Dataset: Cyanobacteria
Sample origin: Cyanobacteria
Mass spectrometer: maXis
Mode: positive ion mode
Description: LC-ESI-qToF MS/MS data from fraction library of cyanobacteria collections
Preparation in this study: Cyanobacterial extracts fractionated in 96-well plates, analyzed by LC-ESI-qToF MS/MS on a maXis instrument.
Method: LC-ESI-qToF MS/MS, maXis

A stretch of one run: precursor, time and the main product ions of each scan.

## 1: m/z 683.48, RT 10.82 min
133.85 10
176.13 9
209.05 9
226.95 51
263.13 27
265.96 9
308.89 9
311.94 10
323.98 9
346.78 10
379.92 16
481.90 15
518.34 10
550.73 10
654.46 10
667.52 12
681.43 13
683.43 100

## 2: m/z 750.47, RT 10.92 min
709.38 100
710.38 42
711.38 56
712.38 22
713.38 4
750.40 3

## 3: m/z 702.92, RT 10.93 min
90.98 9
158.96 35
226.95 63
227.95 9
228.95 14
291.23 9
311.19 10
362.93 15
401.20 9
430.82 9
430.91 100
431.91 17
472.26 9
498.90 23
566.89 19
568.81 9
699.50 9
701.38 16

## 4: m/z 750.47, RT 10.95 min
709.38 100
710.38 43
711.38 46
712.38 19
713.39 4
750.41 3

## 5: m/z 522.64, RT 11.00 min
184.89 3
188.10 2
226.95 3
270.32 3
289.21 2
320.87 2
321.86 2
330.84 2
367.99 2
388.85 4
455.31 5
457.36 2
518.80 2
519.31 2
519.36 2
520.58 5
522.35 2
522.60 100

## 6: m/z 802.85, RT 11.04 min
129.98 12
158.96 17
171.55 9
226.95 100
228.95 9
383.24 9
430.91 13
445.92 9
498.90 15
566.89 13
569.87 9
601.07 9
604.33 9
634.88 10
702.86 9
709.37 10
799.48 16
800.49 12

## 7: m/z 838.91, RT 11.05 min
158.96 29
226.95 100
253.90 11
265.96 25
271.13 12
273.01 10
363.94 16
363.97 12
430.91 23
431.92 10
498.90 20
524.83 15
566.89 37
566.97 13
589.21 10
634.87 19
702.84 13
702.88 17

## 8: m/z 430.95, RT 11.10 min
82.36 5
90.99 5
109.42 5
129.92 5
149.02 6
158.96 13
190.77 5
226.95 100
227.95 11
290.16 5
303.15 5
311.29 9
365.12 5
428.29 5
429.15 5
429.32 15
429.36 6
431.28 5

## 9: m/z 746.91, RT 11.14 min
653.32 3
693.35 4
694.36 2
709.38 100
710.38 34
711.38 17
746.85 3

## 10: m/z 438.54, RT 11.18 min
148.16 1
170.14 1
178.12 1
216.93 1
217.10 1
240.28 1
254.88 1
265.96 1
284.30 2
285.30 1
323.88 1
371.16 1
398.21 1
406.22 2
435.35 1
438.24 4
438.50 100
438.78 1

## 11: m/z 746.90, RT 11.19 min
226.95 3
693.35 4
694.35 3
709.38 100
710.38 29
711.38 20
746.84 3

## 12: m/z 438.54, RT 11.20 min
127.11 1
143.07 1
173.04 1
190.94 1
195.74 1
226.95 1
242.29 1
271.13 1
284.30 2
303.25 1
315.16 1
363.20 1
371.16 5
406.22 1
438.24 2
438.29 1
438.34 2
438.50 100

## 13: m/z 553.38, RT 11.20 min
82.11 5
213.05 5
231.16 4
282.32 5
420.62 4
441.22 7
442.54 4
497.28 100
498.28 33
499.29 11
503.28 5
508.54 10
509.55 5
510.55 5
534.59 5
550.63 5
551.35 13
551.65 6

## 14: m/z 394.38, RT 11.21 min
118.08 3
134.10 6
139.97 3
158.96 6
159.96 3
189.05 3
226.95 7
251.17 3
293.04 3
322.26 10
323.25 9
323.29 3
324.27 4
346.86 4
350.83 4
392.25 4
394.21 14
394.35 100

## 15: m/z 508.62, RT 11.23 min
226.95 2
256.26 2
284.30 1
306.93 1
393.40 1
418.20 1
437.23 1
439.16 2
441.30 1
443.26 1
469.33 3
476.31 2
505.54 3
506.55 2
508.25 1
508.33 4
508.58 100
508.84 1

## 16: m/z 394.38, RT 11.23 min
87.19 3
133.81 4
134.10 16
135.10 3
158.96 7
226.95 6
266.20 4
323.25 3
325.07 3
327.60 3
338.32 4
340.60 3
381.70 4
392.73 4
394.21 6
394.35 100
394.45 3
394.61 3

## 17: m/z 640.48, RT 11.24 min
141.07 20
216.93 20
226.95 68
249.22 21
265.96 19
283.27 36
285.82 18
311.29 29
372.17 18
436.85 18
442.87 18
469.93 37
473.94 21
503.94 18
507.13 30
637.60 18
640.41 83
640.44 100

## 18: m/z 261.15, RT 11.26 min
77.66 5
160.98 4
174.72 5
180.01 5
194.30 5
200.76 5
228.10 4
259.08 6
259.12 5
259.15 4
259.22 4
261.13 100

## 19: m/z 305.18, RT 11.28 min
88.07 5
98.89 6
235.14 5
239.92 5
303.14 5
303.29 5
305.16 100
305.22 6

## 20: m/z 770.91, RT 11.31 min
158.96 20
205.08 9
226.95 100
265.96 13
294.94 10
362.92 24
401.22 11
430.91 39
447.91 10
469.93 13
472.93 10
498.90 36
499.90 16
532.86 9
566.88 15
634.87 13
635.86 10
704.87 10

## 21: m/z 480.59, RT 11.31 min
112.11 20
184.89 26
242.23 28
256.29 20
276.93 24
279.97 22
354.90 20
367.18 25
413.27 27
441.29 22
442.27 27
464.35 25
468.27 33
478.17 22
478.23 22
478.49 24
478.77 23
480.55 100

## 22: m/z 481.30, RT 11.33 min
174.93 6
218.92 6
232.63 5
281.27 5
284.29 5
348.84 7
411.24 5
413.21 6
413.27 9
441.29 18
445.29 7
462.29 6
478.24 5
479.25 9
479.35 5
481.26 100
481.51 7
481.55 49

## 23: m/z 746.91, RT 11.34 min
112.29 2
158.97 2
184.89 2
200.95 4
214.66 4
226.95 9
269.07 2
306.94 2
401.19 3
430.92 2
607.44 2
679.44 2
693.35 7
709.12 3
709.38 100
710.38 39
711.38 15
746.85 9

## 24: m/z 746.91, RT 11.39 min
158.96 6
170.01 6
184.89 6
226.95 14
271.07 6
321.87 6
332.23 6
336.93 7
341.11 6
447.91 6
641.84 6
678.92 6
693.33 8
709.38 100
710.38 36
711.38 21
746.55 6
746.84 28

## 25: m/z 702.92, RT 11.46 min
104.06 11
158.64 13
158.96 52
226.95 72
227.95 11
231.92 11
362.93 41
401.93 11
430.91 100
432.91 11
498.90 16
566.89 24
634.22 12
698.99 42
699.49 37
699.99 17
700.46 15
701.38 20

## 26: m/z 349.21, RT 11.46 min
113.45 9
175.09 7
233.07 5
240.79 7
283.01 6
307.28 6
336.82 6
347.13 9
347.17 11
347.25 7
349.06 7
349.18 100
349.28 6
349.56 4

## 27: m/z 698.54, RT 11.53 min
158.96 8
170.34 7
226.95 44
265.92 6
339.29 6
354.90 7
362.92 7
395.39 6
430.92 29
490.53 6
498.89 8
564.86 7
566.89 21
567.91 6
696.64 6
698.49 100
698.60 9
698.83 8

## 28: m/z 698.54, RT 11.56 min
69.42 3
158.96 8
226.95 26
294.88 3
352.90 4
362.93 14
430.91 36
435.19 3
498.90 6
508.58 4
566.89 23
634.88 10
694.75 3
696.01 8
696.50 7
696.64 5
697.00 7
698.48 100

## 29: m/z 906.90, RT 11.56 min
158.97 15
226.95 100
265.96 9
278.90 8
294.94 16
362.93 37
430.91 18
479.83 9
498.91 15
566.90 10
605.90 10
631.25 16
634.88 17
702.86 16
770.85 18
771.86 11
838.83 12
904.57 16

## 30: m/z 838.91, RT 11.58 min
46.83 8
226.95 100
228.95 7
256.98 9
277.96 8
294.94 12
362.92 16
363.94 7
430.91 14
495.56 8
498.90 10
566.89 30
634.87 8
673.89 11
702.86 25
703.88 10
704.87 7
770.84 9

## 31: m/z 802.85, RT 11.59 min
90.98 10
136.15 11
156.94 8
226.95 100
294.94 11
362.92 29
398.89 9
430.91 23
482.90 8
493.28 8
498.90 25
499.92 8
566.89 20
634.88 14
664.44 8
702.87 10
799.47 14
802.57 8

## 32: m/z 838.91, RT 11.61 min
158.96 32
218.04 8
226.95 100
227.96 9
362.92 17
363.25 9
415.18 8
430.92 36
432.91 10
498.90 13
566.89 22
567.89 10
634.87 14
641.49 9
702.86 20
702.93 9
737.18 8
838.55 8

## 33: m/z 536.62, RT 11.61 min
129.99 7
131.08 7
183.06 8
226.95 14
264.93 7
265.96 16
268.33 7
284.29 9
285.30 7
294.67 6
401.94 8
405.13 7
438.48 7
469.93 7
482.54 8
534.55 11
536.49 7
536.58 100

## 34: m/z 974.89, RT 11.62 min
158.96 28
200.95 12
226.95 100
269.17 11
294.93 16
362.93 48
430.91 26
441.29 13
494.56 26
498.90 13
634.88 16
702.86 13
703.86 12
770.85 26
837.96 11
838.84 15
892.97 11
974.69 12

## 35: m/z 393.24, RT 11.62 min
62.81 7
97.10 7
158.96 22
226.92 9
226.95 7
227.96 9
339.72 8
349.19 8
362.21 10
390.27 8
391.11 7
391.19 10
391.27 7
393.09 11
393.21 100
393.29 6

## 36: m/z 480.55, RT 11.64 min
170.42 3
191.11 3
228.23 9
256.26 14
257.26 4
284.29 3
300.32 3
300.71 3
353.61 3
411.22 3
414.07 3
427.15 3
441.30 5
442.31 3
477.30 4
478.33 3
480.46 6
480.51 100

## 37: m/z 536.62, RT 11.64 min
158.15 7
198.98 7
226.95 7
282.32 11
284.29 15
285.30 10
298.76 7
336.93 7
398.37 8
451.80 8
453.79 8
492.56 7
493.55 10
498.74 8
520.54 8
533.33 9
533.84 7
536.57 100

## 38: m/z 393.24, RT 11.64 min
132.98 6
158.96 18
167.04 8
188.99 6
226.96 17
258.92 8
323.08 6
339.77 7
362.70 7
391.15 7
391.20 6
391.31 8
393.21 100
393.27 6

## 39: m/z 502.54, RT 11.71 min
158.96 1
184.89 1
226.95 10
227.96 2
265.96 1
294.94 1
320.86 2
362.93 4
430.92 1
456.84 1
495.57 2
496.57 1
498.52 1
499.36 1
500.52 1
502.30 1
502.38 1
502.50 100

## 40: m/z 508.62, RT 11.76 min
129.99 3
226.95 13
244.84 2
268.30 2
304.89 3
328.22 3
371.17 3
374.88 2
439.15 3
441.30 6
442.31 3
478.77 2
480.51 3
505.51 2
505.55 4
506.55 7
508.33 7
508.58 100

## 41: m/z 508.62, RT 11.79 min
162.95 6
226.95 7
245.09 5
252.88 5
256.26 5
268.31 5
284.33 5
287.18 6
440.16 5
441.30 5
469.32 7
505.48 7
506.29 6
506.42 5
506.57 9
508.33 8
508.58 100
508.83 6

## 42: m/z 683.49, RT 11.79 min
202.16 9
226.95 19
227.95 9
265.95 9
267.13 9
286.30 9
320.86 9
371.16 9
403.01 9
481.00 9
551.92 9
598.33 11
614.35 10
634.89 14
650.41 10
680.46 15
683.43 100
683.52 13

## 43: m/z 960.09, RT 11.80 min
200.95 7
205.99 11
216.92 7
226.95 31
278.46 7
348.98 7
363.94 7
478.40 7
480.51 100
481.52 40
482.52 14
498.05 7
498.88 7
521.56 7
558.91 7
634.87 7
840.83 7
860.34 7

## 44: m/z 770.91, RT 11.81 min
158.96 11
162.03 9
195.00 8
226.95 100
294.93 10
362.92 17
363.93 8
430.91 25
498.90 16
500.90 8
566.89 16
567.89 8
605.90 10
634.87 20
702.86 19
703.88 9
714.56 8
770.51 9

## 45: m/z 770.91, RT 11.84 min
156.99 7
158.96 21
226.95 100
227.95 13
233.12 7
342.71 6
362.93 11
399.21 8
419.89 8
430.91 20
431.93 8
441.76 7
498.90 37
566.89 24
634.88 19
636.88 6
702.87 7
770.84 8

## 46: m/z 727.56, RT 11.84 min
132.99 8
158.97 7
226.95 19
255.06 8
265.96 8
294.94 8
320.86 15
331.23 10
362.93 18
363.93 13
391.30 7
421.18 8
430.90 16
685.44 30
686.43 21
725.40 12
725.44 8
727.49 100

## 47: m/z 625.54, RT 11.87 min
72.87 8
226.95 17
241.27 9
314.34 8
340.36 24
362.94 17
374.23 8
445.10 9
483.39 9
559.56 9
581.48 13
582.49 9
583.49 13
604.83 9
623.38 20
623.51 11
625.40 16
625.49 100

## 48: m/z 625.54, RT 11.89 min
184.88 4
226.95 6
352.89 4
362.92 7
420.88 11
556.65 4
581.48 7
582.48 7
583.49 5
584.48 5
622.69 4
623.38 18
623.42 4
623.52 8
623.68 4
625.49 100
625.59 6
625.63 9

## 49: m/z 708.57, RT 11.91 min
226.95 8
439.20 37
440.20 7
495.26 100
496.27 37
497.28 7
551.26 7
551.33 65
552.33 13
607.39 34
608.40 10
663.45 90
664.46 36
665.45 13
704.46 7
705.44 8
705.57 7
708.51 75

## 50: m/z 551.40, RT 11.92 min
127.03 8
129.98 10
130.99 9
226.95 12
244.94 8
259.12 9
272.12 10
283.33 8
283.93 9
465.24 14
481.26 15
503.31 9
520.58 10
547.85 10
548.57 13
549.35 10
551.35 100
551.63 26

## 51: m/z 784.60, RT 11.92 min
68.13 8
108.08 13
122.10 100
123.09 8
158.97 9
226.95 15
253.16 8
294.94 8
296.95 8
344.78 8
362.92 15
445.34 8
469.92 8
515.88 12
547.90 7
663.44 7
664.45 7
781.54 9

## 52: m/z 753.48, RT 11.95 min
158.96 19
226.95 22
352.84 9
366.13 9
419.22 9
420.24 9
430.92 13
663.45 9
683.39 9
685.43 100
686.44 54
687.45 22
692.25 9
710.40 16
711.38 16
749.53 10
753.43 18
753.64 20

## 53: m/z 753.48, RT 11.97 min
94.07 6
94.08 3
158.96 3
198.03 4
218.92 3
226.96 6
227.95 3
419.25 3
475.39 3
526.02 3
607.09 3
685.44 100
686.44 58
687.44 14
688.44 6
709.38 6
726.45 4
753.42 11

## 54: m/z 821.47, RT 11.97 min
157.09 8
158.97 10
161.11 9
200.95 6
226.95 14
228.95 6
362.93 8
413.16 6
430.91 9
432.93 6
453.02 6
488.83 6
498.90 6
685.43 100
686.44 42
686.54 7
687.44 11
821.40 6

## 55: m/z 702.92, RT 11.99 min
158.96 36
226.95 96
294.94 15
362.93 21
401.94 14
430.91 80
431.92 15
432.91 17
439.20 37
495.27 100
498.90 37
551.33 59
566.90 20
607.39 26
634.87 17
663.45 71
699.49 14
701.41 78

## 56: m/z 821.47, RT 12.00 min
146.08 4
158.96 8
161.10 5
164.14 5
165.12 6
200.95 5
226.95 6
350.87 5
362.93 9
492.26 5
560.11 5
566.89 9
620.36 5
685.43 100
686.44 56
687.43 14
753.48 6
818.46 6

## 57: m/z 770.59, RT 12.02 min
92.05 9
108.08 100
195.00 10
226.95 63
227.95 12
295.95 10
362.93 22
430.91 16
437.30 8
438.28 10
441.25 9
441.76 12
442.26 12
498.90 22
566.89 17
634.87 33
770.52 22
770.92 11

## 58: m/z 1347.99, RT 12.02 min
106.64 6
158.96 7
226.96 15
389.33 7
461.04 5
566.88 6
634.88 9
685.43 100
686.43 60
687.20 6
687.44 16
688.45 6
702.86 7
838.83 6
1013.81 7
1021.75 6
1176.21 5
1347.85 14

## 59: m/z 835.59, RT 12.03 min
100.15 10
135.09 9
158.96 27
173.08 100
175.09 8
175.13 12
226.95 70
227.96 10
265.97 9
362.93 17
430.91 17
498.90 22
542.20 8
566.88 19
634.87 30
685.43 15
702.86 29
770.87 14

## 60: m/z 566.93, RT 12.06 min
73.66 12
157.00 11
158.97 38
167.56 10
226.95 100
227.13 11
294.94 21
362.93 65
363.92 15
401.07 11
430.92 34
431.91 23
498.89 11
520.58 14
564.38 12
564.55 11
565.34 14
566.62 33

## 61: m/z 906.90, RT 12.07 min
150.79 10
158.96 44
226.95 100
286.91 10
362.93 55
430.91 39
444.85 10
494.11 10
498.91 14
520.24 11
566.88 26
634.88 24
702.85 32
770.85 28
817.34 14
838.84 15
903.58 20
904.56 11

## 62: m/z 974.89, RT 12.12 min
55.87 9
129.99 8
158.96 11
226.95 100
227.96 14
242.93 11
265.97 11
268.97 9
362.93 53
430.91 13
499.20 11
566.89 14
634.89 14
702.86 15
770.85 11
838.85 17
906.84 14
971.74 9

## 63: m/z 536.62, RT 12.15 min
91.00 7
167.18 6
172.86 6
226.95 12
254.28 6
265.96 10
282.28 7
283.32 7
284.29 22
285.30 8
381.17 6
401.93 6
469.93 7
493.56 6
494.53 12
495.54 7
533.83 7
536.58 100

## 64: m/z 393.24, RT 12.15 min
158.96 11
172.16 7
193.01 7
226.95 13
256.96 6
350.19 6
350.80 6
352.80 5
390.69 7
391.19 7
391.23 5
393.21 100
393.41 6

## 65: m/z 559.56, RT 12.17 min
135.00 7
158.97 6
225.07 7
226.95 11
230.93 6
312.30 7
356.20 6
496.59 5
513.38 6
524.26 6
529.32 6
553.51 6
556.86 8
557.10 12
557.30 6
559.31 9
559.38 6
559.51 100

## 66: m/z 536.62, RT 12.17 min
146.08 9
158.96 12
221.15 10
226.95 22
243.30 7
265.96 22
281.04 12
282.28 9
282.32 9
284.29 20
359.03 7
427.28 7
453.24 8
465.80 13
494.52 20
503.09 9
534.55 9
536.57 100

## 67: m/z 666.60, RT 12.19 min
158.96 29
226.95 52
265.96 15
311.29 13
353.09 10
362.93 24
368.26 100
369.26 32
396.26 47
397.26 22
430.92 30
431.92 19
495.26 15
566.90 10
629.36 12
634.88 10
663.41 13
666.55 95

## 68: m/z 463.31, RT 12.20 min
156.14 18
158.96 22
215.89 13
226.95 100
232.14 16
242.28 14
256.96 13
259.06 15
276.10 15
362.93 22
393.20 36
394.22 14
395.24 16
415.26 16
428.23 15
452.10 14
463.18 19
463.29 77

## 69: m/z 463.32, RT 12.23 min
90.97 14
149.02 18
162.14 19
184.04 14
199.10 14
202.87 15
215.89 16
226.95 70
228.90 15
362.94 20
393.21 15
393.87 17
429.03 15
430.90 17
438.27 21
447.97 14
463.29 100
463.51 29

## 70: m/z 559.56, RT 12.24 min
119.08 8
216.92 9
218.92 10
226.95 41
257.93 9
282.32 9
287.14 8
342.79 9
393.20 10
421.04 9
422.88 8
472.22 9
515.22 9
516.52 16
557.33 13
559.37 13
559.42 16
559.52 100

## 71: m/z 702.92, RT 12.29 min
158.96 17
226.95 47
243.95 4
265.96 4
291.88 3
294.94 7
362.92 28
401.94 3
430.91 100
431.91 9
498.90 24
566.89 26
634.88 9
698.99 5
700.55 3
701.39 7
702.55 3
702.87 4

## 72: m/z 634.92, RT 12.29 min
68.55 7
146.66 7
158.96 15
226.95 100
227.95 7
294.94 11
362.92 72
363.93 8
430.92 48
431.92 7
432.92 9
485.80 7
498.90 22
569.31 9
569.59 7
570.33 9
582.59 7
633.42 15

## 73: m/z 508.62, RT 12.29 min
156.07 7
194.19 6
201.04 6
226.95 8
256.29 6
265.74 6
275.95 7
296.32 6
313.31 6
319.80 6
371.16 6
437.23 8
471.73 6
471.78 8
505.32 6
506.56 10
508.33 18
508.58 100

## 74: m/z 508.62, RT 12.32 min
92.94 6
155.06 9
158.96 6
265.95 6
287.15 5
299.19 6
308.77 7
371.16 6
375.15 7
408.09 6
439.23 5
441.29 5
506.30 7
506.36 6
506.53 10
508.34 13
508.58 100
508.66 6
